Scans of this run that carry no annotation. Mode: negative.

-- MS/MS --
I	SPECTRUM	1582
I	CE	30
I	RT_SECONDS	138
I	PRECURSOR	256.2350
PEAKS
155.946 1
169.190 1
184.042 3
201.229 1
247.983 1
256.235 100

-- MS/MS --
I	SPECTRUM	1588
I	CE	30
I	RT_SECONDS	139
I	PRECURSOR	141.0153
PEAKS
74.771 94
75.136 96
85.550 85
85.757 93
125.310 100

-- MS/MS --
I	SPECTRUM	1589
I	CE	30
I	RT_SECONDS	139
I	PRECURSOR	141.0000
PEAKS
119.124 100

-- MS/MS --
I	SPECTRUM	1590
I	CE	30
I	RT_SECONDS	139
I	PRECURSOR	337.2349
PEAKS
254.905 19
255.232 100
337.235 16

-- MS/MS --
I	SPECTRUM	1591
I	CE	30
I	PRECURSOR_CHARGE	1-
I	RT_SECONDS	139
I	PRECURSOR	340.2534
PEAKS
258.251 100
340.254 21

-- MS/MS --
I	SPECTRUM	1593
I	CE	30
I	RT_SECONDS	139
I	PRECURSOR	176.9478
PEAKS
94.979 9
156.941 100
158.937 7
176.947 19

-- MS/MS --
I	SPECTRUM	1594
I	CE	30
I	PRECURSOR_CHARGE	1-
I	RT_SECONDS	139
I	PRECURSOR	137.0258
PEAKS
76.968 8
94.979 100
125.773 7

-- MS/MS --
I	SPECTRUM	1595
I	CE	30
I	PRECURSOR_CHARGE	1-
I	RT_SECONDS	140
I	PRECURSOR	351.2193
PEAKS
198.415 4
255.232 100

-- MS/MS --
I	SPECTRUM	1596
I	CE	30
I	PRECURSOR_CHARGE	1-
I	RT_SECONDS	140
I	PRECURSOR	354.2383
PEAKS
255.232 8
256.235 28
258.251 100

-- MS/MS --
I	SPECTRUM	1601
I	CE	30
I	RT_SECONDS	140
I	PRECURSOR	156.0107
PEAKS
78.972 3
79.979 2
92.049 42
156.011 100

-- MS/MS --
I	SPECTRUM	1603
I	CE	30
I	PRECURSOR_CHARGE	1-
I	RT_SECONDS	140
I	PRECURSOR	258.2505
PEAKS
258.184 1
258.251 100

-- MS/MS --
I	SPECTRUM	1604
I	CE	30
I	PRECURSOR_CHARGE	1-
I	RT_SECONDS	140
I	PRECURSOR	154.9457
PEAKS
154.946 100

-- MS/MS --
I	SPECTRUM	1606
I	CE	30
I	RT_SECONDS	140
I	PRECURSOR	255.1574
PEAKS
255.149 1
255.232 100
255.282 1
255.296 1

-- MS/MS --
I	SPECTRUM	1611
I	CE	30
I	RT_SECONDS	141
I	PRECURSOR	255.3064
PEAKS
255.155 1
255.166 1
255.232 100
255.295 1

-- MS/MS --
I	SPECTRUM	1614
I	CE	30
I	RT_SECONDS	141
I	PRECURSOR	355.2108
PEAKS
78.963 3
98.970 89
200.099 3
200.116 3
255.204 3
255.232 100
256.232 3
257.239 10
258.250 6
259.255 21

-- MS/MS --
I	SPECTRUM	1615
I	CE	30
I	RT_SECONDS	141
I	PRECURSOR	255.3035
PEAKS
197.033 100

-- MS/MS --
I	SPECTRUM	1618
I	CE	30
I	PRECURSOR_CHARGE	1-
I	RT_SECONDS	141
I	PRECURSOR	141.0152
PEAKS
78.729 87
83.478 89
89.574 92
93.876 100
98.867 92
101.993 89

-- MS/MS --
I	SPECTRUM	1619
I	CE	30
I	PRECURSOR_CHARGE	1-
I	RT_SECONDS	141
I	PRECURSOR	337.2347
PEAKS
254.906 4
255.232 100
337.234 20

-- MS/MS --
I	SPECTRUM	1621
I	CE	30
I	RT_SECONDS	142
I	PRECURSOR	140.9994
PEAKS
73.421 92
80.473 89
83.433 85
96.522 100
97.695 92
103.086 92
126.543 95

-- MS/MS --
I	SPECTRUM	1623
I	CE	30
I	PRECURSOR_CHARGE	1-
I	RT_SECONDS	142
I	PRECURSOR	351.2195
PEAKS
255.232 100

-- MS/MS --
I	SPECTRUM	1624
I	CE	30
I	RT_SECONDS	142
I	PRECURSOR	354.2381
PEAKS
85.949 5
255.233 28
256.235 89
258.250 100
302.369 4

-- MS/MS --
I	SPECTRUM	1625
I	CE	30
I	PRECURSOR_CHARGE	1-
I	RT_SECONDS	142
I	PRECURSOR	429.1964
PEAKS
149.075 4
154.946 66
172.956 100
199.120 13
255.231 13

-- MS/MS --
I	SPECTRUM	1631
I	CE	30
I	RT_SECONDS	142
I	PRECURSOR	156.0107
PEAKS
78.972 2
79.979 4
92.049 48
156.011 100

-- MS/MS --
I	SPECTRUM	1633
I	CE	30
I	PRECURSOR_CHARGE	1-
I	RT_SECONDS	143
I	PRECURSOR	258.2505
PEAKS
258.251 100
258.316 1

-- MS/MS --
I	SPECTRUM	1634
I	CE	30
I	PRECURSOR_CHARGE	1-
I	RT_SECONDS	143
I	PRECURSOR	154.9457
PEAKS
72.991 1
154.946 100

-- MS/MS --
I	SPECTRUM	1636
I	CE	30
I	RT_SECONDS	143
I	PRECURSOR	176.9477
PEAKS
94.979 12
156.941 100
158.937 7
176.947 17

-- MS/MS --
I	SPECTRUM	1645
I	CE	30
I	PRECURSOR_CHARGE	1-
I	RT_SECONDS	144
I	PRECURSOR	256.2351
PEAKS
184.042 1
256.235 100

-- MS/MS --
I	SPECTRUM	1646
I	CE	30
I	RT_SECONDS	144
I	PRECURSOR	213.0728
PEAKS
92.049 2
93.052 2
136.042 1
137.045 1
141.000 2
142.003 2
147.099 5
148.112 1
149.115 11
156.011 1
157.014 2
213.077 100

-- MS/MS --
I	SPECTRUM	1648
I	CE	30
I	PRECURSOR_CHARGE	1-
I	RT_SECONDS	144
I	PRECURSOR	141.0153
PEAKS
123.590 93
141.019 100

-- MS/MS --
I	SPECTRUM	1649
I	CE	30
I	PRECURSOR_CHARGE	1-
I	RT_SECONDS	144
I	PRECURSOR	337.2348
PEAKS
172.956 9
194.938 3
254.906 57
255.232 100
274.880 5
276.940 8
337.235 22

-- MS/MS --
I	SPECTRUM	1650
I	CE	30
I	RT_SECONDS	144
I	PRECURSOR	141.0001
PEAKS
78.679 95
80.900 100
110.088 91
114.680 92

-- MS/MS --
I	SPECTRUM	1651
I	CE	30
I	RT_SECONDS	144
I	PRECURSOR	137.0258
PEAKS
76.968 10
81.003 6
83.241 7
94.979 100
108.387 8

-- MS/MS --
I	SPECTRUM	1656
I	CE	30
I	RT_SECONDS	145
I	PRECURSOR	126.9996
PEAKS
126.903 100

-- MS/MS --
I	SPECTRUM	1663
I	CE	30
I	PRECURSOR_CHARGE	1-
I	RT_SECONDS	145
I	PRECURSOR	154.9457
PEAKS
72.991 2
154.946 100

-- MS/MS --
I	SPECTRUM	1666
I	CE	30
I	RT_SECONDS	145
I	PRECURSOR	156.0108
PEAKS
79.979 4
92.049 46
156.011 100

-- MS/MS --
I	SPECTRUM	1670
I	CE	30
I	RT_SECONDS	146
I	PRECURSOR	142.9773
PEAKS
90.409 85
126.843 100

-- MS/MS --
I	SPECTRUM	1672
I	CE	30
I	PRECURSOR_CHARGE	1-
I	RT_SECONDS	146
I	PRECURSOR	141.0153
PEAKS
85.801 69
88.756 74
100.551 67
111.850 66
141.018 100

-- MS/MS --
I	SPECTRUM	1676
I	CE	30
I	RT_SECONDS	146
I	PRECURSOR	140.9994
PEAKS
82.815 100
87.468 99

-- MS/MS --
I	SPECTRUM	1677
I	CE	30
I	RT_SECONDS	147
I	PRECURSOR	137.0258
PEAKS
71.821 9
76.502 7
76.968 9
81.426 8
87.636 8
94.979 100
128.417 8

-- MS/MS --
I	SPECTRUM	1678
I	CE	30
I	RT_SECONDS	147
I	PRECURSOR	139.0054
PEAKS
96.958 100
99.095 5
118.903 5
139.006 21

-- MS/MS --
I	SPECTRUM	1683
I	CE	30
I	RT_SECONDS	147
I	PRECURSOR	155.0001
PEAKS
72.991 100

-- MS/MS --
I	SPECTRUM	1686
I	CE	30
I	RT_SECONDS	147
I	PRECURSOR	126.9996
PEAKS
126.904 100

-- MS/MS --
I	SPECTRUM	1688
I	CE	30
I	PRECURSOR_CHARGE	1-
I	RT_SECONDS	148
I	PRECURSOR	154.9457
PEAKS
72.991 1
154.946 100

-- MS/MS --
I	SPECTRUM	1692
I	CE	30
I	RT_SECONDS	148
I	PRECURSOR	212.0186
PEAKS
92.049 32
136.042 25
141.000 34
146.096 49
148.111 100
156.011 25

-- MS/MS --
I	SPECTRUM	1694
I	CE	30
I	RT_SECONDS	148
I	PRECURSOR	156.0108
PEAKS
78.972 2
79.979 2
92.049 48
156.011 100

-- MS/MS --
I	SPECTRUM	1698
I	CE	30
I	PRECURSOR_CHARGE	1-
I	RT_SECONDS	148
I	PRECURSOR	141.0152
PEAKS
70.063 60
72.015 52
77.106 62
86.001 55
90.896 59
96.888 53
98.116 61
110.871 57
114.055 65
121.109 54
122.884 73
124.127 51
125.133 71
125.940 69
128.116 52
128.956 57
137.129 52
141.019 100

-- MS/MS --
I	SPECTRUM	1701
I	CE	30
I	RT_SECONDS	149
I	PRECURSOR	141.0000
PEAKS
74.097 65
88.925 72
97.011 84
98.910 94
101.135 100
119.975 80

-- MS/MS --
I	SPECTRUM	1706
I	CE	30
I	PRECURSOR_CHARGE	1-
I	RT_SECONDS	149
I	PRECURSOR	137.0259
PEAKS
76.968 15
94.979 100
137.023 16

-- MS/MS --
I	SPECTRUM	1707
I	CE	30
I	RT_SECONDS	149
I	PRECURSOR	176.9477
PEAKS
94.979 18
156.941 100
158.937 9
176.948 16

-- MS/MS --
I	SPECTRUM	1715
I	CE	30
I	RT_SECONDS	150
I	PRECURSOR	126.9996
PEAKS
77.390 100
93.784 97
121.612 98

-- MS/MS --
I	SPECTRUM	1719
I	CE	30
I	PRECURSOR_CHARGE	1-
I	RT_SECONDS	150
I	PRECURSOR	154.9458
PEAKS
72.992 1
105.081 1
141.835 1
154.946 100

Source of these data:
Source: Homo sapiens
Mass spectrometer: Thermo Q Exactive Plus Orbitrap
Method: CSH, negative mode
Material: jejunum lumen supernatant
Time: time point 6
Run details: factor: Time point 6
Study: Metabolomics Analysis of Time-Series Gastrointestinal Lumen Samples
